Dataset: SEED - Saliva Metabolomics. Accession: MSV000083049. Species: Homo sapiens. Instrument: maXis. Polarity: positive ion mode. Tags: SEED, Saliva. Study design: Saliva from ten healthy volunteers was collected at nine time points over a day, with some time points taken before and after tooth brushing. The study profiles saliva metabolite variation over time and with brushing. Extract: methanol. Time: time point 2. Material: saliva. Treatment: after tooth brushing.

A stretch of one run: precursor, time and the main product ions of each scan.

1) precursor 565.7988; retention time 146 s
168.0771 38
226.1186 41
244.1290 100
266.1131 88
283.1398 58
376.2080 46
411.2340 39
473.2596 53
473.7611 33
508.2861 70

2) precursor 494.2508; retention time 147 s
70.0655 59
84.0457 30
110.0719 34
127.0863 54
129.1021 55
147.0773 49
155.0817 49
198.1225 29
226.1182 60
244.1296 100

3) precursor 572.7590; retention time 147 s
70.0659 47
110.0716 33
127.0864 50
129.1028 44
147.0770 50
155.0809 51
244.1295 100
266.1153 66
567.7844 30
568.2791 30

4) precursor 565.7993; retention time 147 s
70.0660 33
168.0766 36
226.1189 40
244.1290 100
266.1140 84
283.1394 65
376.2074 39
411.2337 38
473.2589 45
508.2865 61

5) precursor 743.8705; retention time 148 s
129.1024 13
147.0766 20
155.0814 5
186.1235 10
226.1173 7
227.1028 5
244.1292 100
245.1322 15
283.1399 6
743.8694 25

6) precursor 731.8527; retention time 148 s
115.0872 25
198.1227 21
226.1191 100
244.1287 95
283.1409 28
437.1757 34
646.3210 99
646.8231 59
647.3245 34
731.8532 31

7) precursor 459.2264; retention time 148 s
70.0659 30
98.0604 36
126.0549 56
129.1022 37
195.1126 39
244.1287 100
283.1760 66
312.1783 43
360.7047 32
380.2281 73

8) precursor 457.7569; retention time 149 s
70.0657 38
98.0604 56
126.0550 69
129.1022 47
186.1236 34
195.1127 36
244.1289 100
283.1761 65
312.1786 32
380.2281 69

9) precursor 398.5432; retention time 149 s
70.0656 77
98.0604 44
126.0548 33
127.0863 100
155.0812 49
156.0779 42
195.1122 23
235.1188 26
253.1300 37
374.6940 24

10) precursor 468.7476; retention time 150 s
70.0659 75
98.0602 80
126.0547 100
167.1172 43
195.1121 39
244.1293 40
323.1699 67
371.6956 71
420.2219 80
420.7225 33

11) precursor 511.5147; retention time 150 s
70.0656 41
127.0866 59
129.1021 43
130.0502 18
147.0759 47
155.0816 39
226.1184 24
244.1288 100
283.1764 20
380.2283 26

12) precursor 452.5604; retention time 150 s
70.0654 74
98.0602 61
126.0554 77
129.1023 83
147.0765 38
186.1235 68
244.1282 100
245.1130 32
283.1755 88
380.2294 56

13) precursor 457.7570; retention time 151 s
70.0657 49
98.0603 60
126.0549 67
129.1023 47
186.1237 37
195.1125 36
244.1288 100
283.1760 71
312.1783 33
380.2284 70

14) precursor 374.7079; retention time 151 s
70.0658 51
127.0867 89
147.0764 28
155.0818 26
185.1031 81
195.1129 59
237.1348 26
244.1287 100
254.1609 82
341.1807 81

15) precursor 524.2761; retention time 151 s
70.0658 33
84.0449 27
101.0706 20
147.0763 28
244.1285 100
271.1498 48
341.1814 62
487.7643 21
496.2777 27
496.7802 21

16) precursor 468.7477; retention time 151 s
70.0654 63
115.0863 31
129.1025 77
186.1233 40
213.1228 86
226.1185 44
244.1292 100
283.1395 31
283.1758 44
382.1824 40

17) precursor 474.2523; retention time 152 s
70.0659 57
126.0550 25
127.0868 100
129.1021 57
155.0815 86
186.1242 26
226.1184 33
283.1756 29
380.2255 28
390.2442 29

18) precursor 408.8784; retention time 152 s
70.0658 78
110.0716 100
115.0868 38
127.0866 77
155.0814 25
185.1031 28
213.1231 80
226.1183 30
254.1611 53
335.1454 26

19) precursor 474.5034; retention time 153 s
70.0657 69
127.0864 100
129.1029 54
155.0820 64
175.1187 17
186.1234 18
226.1186 29
283.1758 22
380.2265 27
390.2452 28

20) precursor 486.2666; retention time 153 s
70.0658 20
126.0550 26
127.0866 88
129.1022 24
155.0814 100
186.1238 19
195.1127 21
244.1290 49
283.1761 46
380.2285 60

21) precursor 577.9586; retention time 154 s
70.0659 26
110.0713 27
126.0549 15
127.0868 100
155.0814 72
226.1185 31
244.1292 21
390.2108 20
487.2618 20
487.7632 16

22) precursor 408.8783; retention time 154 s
70.0657 89
110.0716 100
115.0863 39
127.0866 85
129.1024 35
155.0811 31
213.1232 77
226.1174 36
244.1288 70
254.1608 49

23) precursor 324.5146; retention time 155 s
70.0656 89
127.0868 93
129.1023 82
130.0504 20
138.0555 20
147.0761 54
155.0812 100
186.1242 28
244.1292 68
252.1332 38

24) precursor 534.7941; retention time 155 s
126.0551 26
127.0867 70
155.0815 100
195.1128 25
244.1292 37
252.1341 24
283.1763 32
380.2287 49
477.2809 18
526.2971 15

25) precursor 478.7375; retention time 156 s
70.0660 25
110.0715 100
127.0868 27
167.0902 26
185.1027 33
213.1233 77
254.1612 66
463.2036 29
466.2763 94
467.2780 30

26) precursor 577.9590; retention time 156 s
70.0659 22
126.0554 22
127.0868 100
129.1020 27
155.0814 81
226.1192 25
244.1295 19
283.1765 16
380.2267 17
390.2118 16

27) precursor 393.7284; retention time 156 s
70.0657 51
98.0606 53
116.0707 41
126.0552 43
129.1023 100
167.1176 31
186.1238 43
195.1127 48
283.1760 51
380.2276 53

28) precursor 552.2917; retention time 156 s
70.0658 40
126.0555 27
127.0866 100
129.1019 46
155.0814 86
186.1244 22
244.1285 23
252.1349 20
283.1764 34
380.2277 33

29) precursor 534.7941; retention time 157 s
70.0658 20
126.0551 28
127.0867 77
155.0814 100
195.1129 26
244.1292 38
252.1341 25
283.1764 33
380.2287 50
477.2808 17

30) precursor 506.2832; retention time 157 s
70.0657 35
98.0604 59
126.0550 78
167.1178 37
195.1126 63
244.1292 100
283.1762 55
312.1791 33
360.7039 33
380.2286 76

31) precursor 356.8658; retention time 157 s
70.0659 58
127.0867 62
129.1023 61
147.0761 38
155.0813 100
186.1243 31
195.1127 28
244.1293 70
252.1336 58
349.1864 46

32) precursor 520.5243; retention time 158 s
70.0656 43
127.0867 46
129.1023 82
155.0814 48
186.1237 35
226.1183 59
244.1289 100
283.1404 37
283.1764 75
380.2279 74

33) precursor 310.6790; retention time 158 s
70.0661 60
116.0701 19
127.0866 42
143.0815 23
185.1023 100
194.1258 16
195.1126 62
213.1231 78
237.1349 20
254.1612 65

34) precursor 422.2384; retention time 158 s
70.0657 42
126.0551 34
127.0866 100
129.1022 47
155.0814 70
186.1235 35
195.1126 25
283.1763 51
380.2285 46
398.2390 22

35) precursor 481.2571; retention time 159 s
70.0658 30
127.0866 100
129.1025 37
155.0813 83
157.0971 20
186.1235 27
244.1289 64
252.1338 20
283.1758 70
380.2281 89

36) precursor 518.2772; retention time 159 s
70.0657 54
127.0865 49
129.1024 92
155.0814 52
186.1234 34
226.1185 53
244.1288 100
283.1400 37
283.1751 72
380.2270 67

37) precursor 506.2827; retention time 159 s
70.0657 31
98.0601 32
126.0546 81
127.0864 33
129.1017 31
195.1127 50
244.1287 100
283.1765 48
312.1779 33
380.2278 64

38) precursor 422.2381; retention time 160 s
70.0654 46
98.0600 26
126.0547 40
127.0866 100
129.1017 51
155.0816 70
186.1234 34
195.1132 22
283.1760 55
380.2285 46

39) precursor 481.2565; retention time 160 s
70.0660 38
126.0551 21
127.0864 100
129.1020 39
155.0812 80
186.1233 29
244.1287 51
252.1328 20
283.1752 52
380.2284 68

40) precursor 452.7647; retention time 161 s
70.0657 70
129.1017 81
147.0770 33
155.0816 33
183.1487 34
186.1233 67
226.1182 48
244.1284 100
354.2112 55
451.2646 47

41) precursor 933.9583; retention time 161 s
127.0867 26
155.0811 40
244.1284 47
252.1331 9
331.1599 12
812.3966 7
856.9221 14
857.4225 12
857.9240 8
933.9577 100

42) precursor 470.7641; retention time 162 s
70.0655 34
98.0603 22
126.0546 38
127.0862 100
129.1022 42
155.0812 94
186.1232 26
195.1125 34
283.1760 45
380.2271 52

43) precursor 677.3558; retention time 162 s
70.0656 16
126.0550 21
127.0865 73
129.1017 16
155.0813 100
226.1181 14
244.1285 50
252.1334 29
283.1750 15
380.2279 21

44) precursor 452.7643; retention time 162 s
70.0655 55
127.0867 36
129.1028 76
147.0762 37
155.0807 38
183.1488 37
186.1230 68
244.1282 100
354.2142 53
451.2635 46

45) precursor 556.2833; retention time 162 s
70.0657 29
129.1021 21
147.0766 17
183.0758 20
226.1181 25
244.1288 61
266.1130 100
335.1700 19
411.2339 24
508.2857 37

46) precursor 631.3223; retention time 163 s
70.0655 39
126.0554 46
127.0863 61
129.1018 43
155.0812 80
195.1122 38
226.1176 30
244.1291 100
283.1761 46
380.2277 60

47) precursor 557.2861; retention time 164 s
70.0658 30
127.0868 22
129.1027 24
155.0811 27
183.0763 23
226.1180 35
244.1292 66
266.1134 100
411.2348 27
508.2881 32

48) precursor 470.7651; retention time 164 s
70.0657 39
126.0559 24
127.0865 100
129.1024 35
155.0815 85
186.1234 22
195.1124 34
252.1333 20
283.1758 43
380.2273 43

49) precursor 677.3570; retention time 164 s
70.0660 18
126.0549 25
127.0863 72
129.1017 13
155.0817 100
195.1128 19
226.1189 12
244.1289 45
252.1336 31
380.2281 20

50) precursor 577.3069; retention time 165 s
126.0549 13
127.0866 68
155.0813 100
195.1126 13
252.1338 26
403.2186 25
403.7196 13
451.7451 15
500.2701 30
500.7716 19

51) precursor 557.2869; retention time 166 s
70.0656 61
127.0865 44
129.1026 43
155.0820 95
186.1224 33
226.1190 47
244.1282 100
266.1128 86
310.1751 33
407.2264 43

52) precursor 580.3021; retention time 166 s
70.0657 14
126.0547 15
127.0864 69
155.0812 100
195.1126 13
252.1340 23
403.2183 24
451.7452 14
500.2697 23
500.7707 12

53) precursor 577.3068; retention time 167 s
70.0656 18
126.0552 19
127.0867 78
155.0813 100
195.1123 15
252.1337 27
354.6929 13
403.2180 27
500.2701 26
500.7705 15

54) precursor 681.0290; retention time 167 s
70.0655 17
126.0546 23
127.0865 59
155.0813 100
167.1169 14
195.1119 17
244.1284 20
252.1330 28
283.1754 17
380.2285 22

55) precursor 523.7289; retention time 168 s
127.0865 100
129.1018 33
130.0647 75
132.0812 31
155.0814 56
159.0911 68
175.1192 33
195.1127 33
244.1287 54
257.0928 32

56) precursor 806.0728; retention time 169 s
126.0541 26
147.0758 19
226.1178 51
244.1281 100
283.1393 23
380.2292 26
748.7180 29
749.0531 43
749.3851 27
806.0665 28

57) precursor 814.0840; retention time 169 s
129.1029 40
155.0808 49
226.1175 45
244.1281 100
283.1400 45
457.7564 62
598.8226 53
623.3483 59
720.3998 59
814.0829 64

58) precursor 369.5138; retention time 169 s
86.0966 23
102.0559 22
120.0804 100
129.1007 30
147.1134 29
173.0912 23
191.1184 26
201.0880 21
219.1120 21
258.1431 29

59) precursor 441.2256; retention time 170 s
70.0667 38
84.0449 60
101.0712 33
130.0495 100
147.0759 72
155.0801 35
183.1486 33
241.0804 41
266.1123 82
283.1394 59

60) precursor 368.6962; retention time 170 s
84.0818 17
86.0959 22
102.0544 14
120.0806 100
129.1017 31
130.0855 19
147.1124 17
173.0931 15
219.1133 17
258.1438 27

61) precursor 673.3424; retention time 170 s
127.0864 55
155.0809 100
226.1187 65
244.1289 70
252.1333 35
283.1751 28
347.6964 26
380.2273 33
451.2631 33
623.3463 54

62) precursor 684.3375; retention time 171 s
70.0655 28
126.0551 28
127.0866 81
147.0771 21
155.0809 100
244.1282 71
252.1342 29
283.1756 30
380.2278 31
623.3450 25

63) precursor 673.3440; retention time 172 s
70.0655 44
127.0867 57
155.0812 100
195.1130 42
226.1183 60
244.1287 97
252.1332 40
283.1750 38
380.2263 47
623.3483 46

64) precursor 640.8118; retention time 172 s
70.0664 10
101.0702 9
155.0819 14
203.1026 100
204.1052 13
244.1283 9
266.1128 22
283.1397 12
476.2491 8
493.2729 9

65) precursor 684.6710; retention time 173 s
70.0657 26
126.0545 25
127.0863 84
155.0813 100
195.1119 29
226.1178 26
244.1289 73
252.1348 24
283.1757 28
380.2271 40

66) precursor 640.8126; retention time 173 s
70.0657 17
101.0718 8
127.0870 17
155.0816 17
203.1023 100
204.1074 8
244.1279 12
266.1142 15
363.1656 9
550.2963 9

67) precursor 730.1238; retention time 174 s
70.0654 16
126.0553 18
127.0864 43
147.0762 27
155.0815 73
167.1180 14
195.1115 18
244.1288 100
252.1343 22
380.2286 17

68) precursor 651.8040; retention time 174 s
70.0675 18
127.0869 36
129.1034 20
155.0810 32
203.1018 100
244.1272 46
266.1132 24
283.1788 19
380.2262 17
623.3492 17

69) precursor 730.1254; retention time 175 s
126.0542 15
127.0865 49
147.0761 24
155.0817 73
195.1130 27
244.1284 100
252.1336 19
331.1606 15
380.2300 18
477.2770 14

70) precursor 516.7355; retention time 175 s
70.0660 35
127.0867 46
129.1030 29
155.0817 35
169.0422 100
197.0377 32
226.1166 20
244.1294 59
294.0891 21
514.2743 24

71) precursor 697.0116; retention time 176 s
126.0567 14
127.0857 21
147.0760 16
155.0816 59
226.1178 31
244.1292 100
252.1321 15
354.1762 14
451.2296 36
694.3423 15

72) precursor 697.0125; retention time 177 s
70.0660 21
126.0545 19
127.0868 26
155.0813 43
195.1139 16
226.1186 27
244.1295 100
252.1348 18
451.2284 30
694.3472 17

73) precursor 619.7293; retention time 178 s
86.0969 100
148.0603 44
181.0606 55
226.0812 85
294.1441 58
311.1711 51
328.1134 45
391.1610 51
412.1821 38
540.0040 61

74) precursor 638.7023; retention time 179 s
155.0801 14
244.1297 15
332.1239 17
368.1162 35
502.1935 15
525.1945 25
581.2031 22
589.7133 100
590.2178 60
590.7160 22

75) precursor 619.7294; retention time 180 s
86.0966 62
148.0600 31
181.0609 36
213.1226 31
310.1762 26
328.1112 31
407.2261 41
477.9880 42
540.0031 100
558.0143 43

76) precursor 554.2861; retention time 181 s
70.0657 23
127.0866 32
136.0751 19
155.0810 37
193.0967 16
213.1217 55
244.1283 15
279.1338 46
336.1530 23
554.2844 100

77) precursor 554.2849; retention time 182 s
70.0663 17
127.0856 24
136.0761 25
155.0816 28
193.0979 19
213.1219 58
279.1339 45
336.1533 19
434.2282 23
554.2842 100

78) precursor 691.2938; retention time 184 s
126.0566 26
127.0859 55
155.0789 44
175.1201 34
244.1286 100
304.1588 31
380.2302 29
433.2055 37
548.2282 45
661.3131 34

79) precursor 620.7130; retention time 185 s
226.1174 33
323.1703 27
341.1801 25
393.9706 21
413.9751 17
438.2329 81
439.2349 26
477.9887 37
540.0031 100
558.0192 29

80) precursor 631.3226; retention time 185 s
70.0650 21
127.0865 16
155.0810 21
203.1021 57
244.1287 28
266.1127 41
367.1987 18
448.2538 17
496.2600 16
631.3221 100

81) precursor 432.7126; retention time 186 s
72.0814 8
86.0966 56
185.1642 100
186.1678 9
213.1590 43
214.1626 3
219.1329 21
266.1150 5
431.1333 4

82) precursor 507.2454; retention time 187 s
129.1023 31
147.0757 15
155.0820 16
169.0428 100
197.0374 39
244.1279 44
266.0962 18
283.1744 28
294.0890 24
380.2281 43

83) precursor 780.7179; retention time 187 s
127.0857 35
155.0815 81
213.1227 100
226.1181 67
270.1435 28
283.1394 38
297.1549 26
354.1749 26
451.2277 49
495.2532 41

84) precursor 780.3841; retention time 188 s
127.0869 31
155.0809 71
213.1231 100
226.1184 69
252.1338 27
270.1437 31
283.1401 30
354.1749 33
451.2274 39
495.2526 33

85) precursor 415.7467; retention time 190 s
70.0662 13
140.0820 10
195.1133 10
197.1018 16
213.1248 15
214.1300 42
216.1225 13
299.2198 37
327.2133 100
328.2153 13

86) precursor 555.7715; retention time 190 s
70.0659 42
129.1005 21
169.0422 100
197.0371 62
244.1293 49
266.0954 64
283.1757 39
294.0892 92
380.2275 44
526.2917 22

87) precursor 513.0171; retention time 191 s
256.0140 100
257.0166 11
258.0111 57
259.0135 6
260.0086 7

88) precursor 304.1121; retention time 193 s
86.0975 5
110.0723 5
162.0373 9
195.9988 4
197.0058 4
215.0159 100
216.0182 13
217.0126 30
230.0398 25
232.0365 10

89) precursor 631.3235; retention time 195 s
70.0661 50
129.1024 46
155.0816 66
226.1208 47
244.1301 67
380.2297 66
496.2618 63
526.2930 45
623.3509 100
624.3481 50

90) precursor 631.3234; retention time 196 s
70.0655 45
127.0874 47
129.1029 45
244.1288 88
283.1746 55
380.2260 90
477.2791 45
496.2599 61
623.3468 100
624.3510 47

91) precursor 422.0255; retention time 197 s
281.9932 100
282.9964 12
283.9901 57
284.9953 5
285.9897 5
377.0041 4
405.0001 30
406.0027 9
406.9957 23
408.9954 4

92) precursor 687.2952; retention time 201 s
133.0611 15
136.0756 100
248.0868 19
249.1592 74
250.1617 13
251.1026 13
277.1534 64
279.0972 27
411.1495 19
687.2944 24

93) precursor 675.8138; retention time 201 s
70.0660 40
127.0858 39
155.0817 82
187.0711 30
274.1041 31
445.2507 56
446.1507 27
574.2963 26
645.3299 100
646.3281 26

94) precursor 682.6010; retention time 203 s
70.0654 29
127.0872 50
129.1030 45
155.0811 74
157.0963 62
226.1176 33
244.1284 100
252.1340 31
283.1747 33
380.2269 43

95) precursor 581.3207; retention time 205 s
70.0656 18
197.1017 12
214.1281 14
247.1650 16
261.1623 38
279.1317 100
280.1355 19
309.6871 46
310.1903 19
327.2138 27

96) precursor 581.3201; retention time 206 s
70.0662 12
214.1294 11
247.1653 10
261.1624 31
279.1323 100
280.1360 16
309.6882 33
310.1886 17
327.2125 32
358.2145 20

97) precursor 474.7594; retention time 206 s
70.0658 64
120.0802 60
126.0551 46
195.1123 100
213.1225 61
279.1324 63
292.1634 34
363.2014 32
389.2145 48
460.2502 34

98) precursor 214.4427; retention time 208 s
82.0529 15
84.0805 19
91.0542 27
110.0706 100
119.0494 18
120.0546 19
124.0680 19
130.0865 18
136.0754 89
202.1067 18

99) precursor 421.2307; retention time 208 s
70.0655 71
115.0876 45
127.0854 64
136.0750 34
185.1034 100
194.1301 22
195.1109 56
244.1270 50
254.1582 59
341.1837 51

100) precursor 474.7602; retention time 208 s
70.0651 56
120.0801 49
126.0544 32
167.1177 28
195.1122 100
213.1237 47
279.1328 85
292.1632 33
389.2134 36
460.2523 29

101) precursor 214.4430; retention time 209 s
82.0526 14
83.0605 12
84.0810 27
91.0549 22
107.0492 11
109.0636 16
110.0712 100
119.0490 18
124.0682 16
136.0753 56

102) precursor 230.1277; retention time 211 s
83.0601 13
84.0810 36
93.0453 15
103.0544 17
110.0711 100
111.0746 12
120.0810 38
136.0751 19
176.0827 11
212.1189 10

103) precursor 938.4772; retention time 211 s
127.0865 61
155.0809 100
226.1179 31
252.1333 34
786.0753 18
786.4105 17
899.9622 22
900.2040 16
900.4604 19
938.4777 59

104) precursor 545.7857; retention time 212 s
70.0656 42
98.0598 32
110.0722 18
126.0544 28
127.0863 100
147.0788 18
155.0811 82
227.1032 18
244.1285 56
341.1784 43

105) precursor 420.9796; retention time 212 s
70.0658 100
112.0860 22
115.0872 29
127.0862 81
185.1028 97
195.1119 68
237.1354 24
244.1289 63
254.1594 65
341.1844 55

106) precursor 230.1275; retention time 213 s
83.0595 9
84.0810 36
93.0444 14
103.0545 7
110.0710 100
111.0743 6
120.0804 40
136.0744 21
176.0787 7
194.0927 8

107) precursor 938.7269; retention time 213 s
127.0868 62
155.0810 100
226.1183 37
252.1325 41
349.1855 18
786.0800 17
786.4144 30
899.9602 28
900.2081 21
938.7276 62

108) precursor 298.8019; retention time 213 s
83.0614 8
91.0540 6
110.0715 100
111.0718 9
119.0485 9
136.0753 41
179.0952 7
202.1069 9
225.0946 11
275.1234 8

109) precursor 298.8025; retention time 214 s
83.0611 10
91.0545 10
110.0714 100
136.0748 25
152.0821 10
197.1044 7
202.1078 7
225.1002 12
258.0999 8
275.1233 14

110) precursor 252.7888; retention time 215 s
70.0655 12
83.0601 17
91.0541 12
93.0461 11
110.0708 100
111.0732 10
112.0868 13
136.0758 20
152.0820 20
197.1037 21

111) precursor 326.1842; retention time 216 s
70.0659 63
112.0864 53
115.0873 23
140.0828 19
151.1240 17
157.1031 21
167.1185 31
195.1121 100
213.1228 28
254.1602 59

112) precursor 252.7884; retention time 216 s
70.0666 12
83.0606 8
93.0455 13
110.0714 100
111.0731 11
119.0497 9
136.0748 19
139.0321 8
152.0798 11
197.1022 13

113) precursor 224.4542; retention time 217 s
70.0650 19
83.0603 27
91.0541 31
93.0457 21
107.0479 9
110.0713 100
111.0741 16
119.0470 9
136.0740 34
162.1024 13

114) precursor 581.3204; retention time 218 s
70.0654 24
127.0860 40
129.1015 23
155.0808 29
244.1287 41
261.1637 27
279.1328 100
309.6900 31
310.1878 23
327.2118 29

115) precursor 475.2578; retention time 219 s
120.0801 100
126.0544 35
143.1170 41
147.0757 34
167.1195 18
195.1132 31
244.1279 81
245.1271 24
341.1810 58
438.2291 26

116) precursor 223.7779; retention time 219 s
83.0609 9
91.0547 19
93.0446 14
107.0479 8
110.0711 100
111.0773 9
119.0488 8
136.0743 12
149.0110 7
162.1011 6

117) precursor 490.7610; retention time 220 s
70.0653 38
127.0861 22
129.1031 24
155.0807 47
157.1346 25
173.0906 100
226.1184 42
230.1124 45
302.1489 26
323.1695 53

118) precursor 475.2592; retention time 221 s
86.0972 24
120.0796 100
126.0551 20
143.1175 34
195.1110 36
233.1653 42
244.1285 73
261.1590 28
341.1798 58
438.2341 22
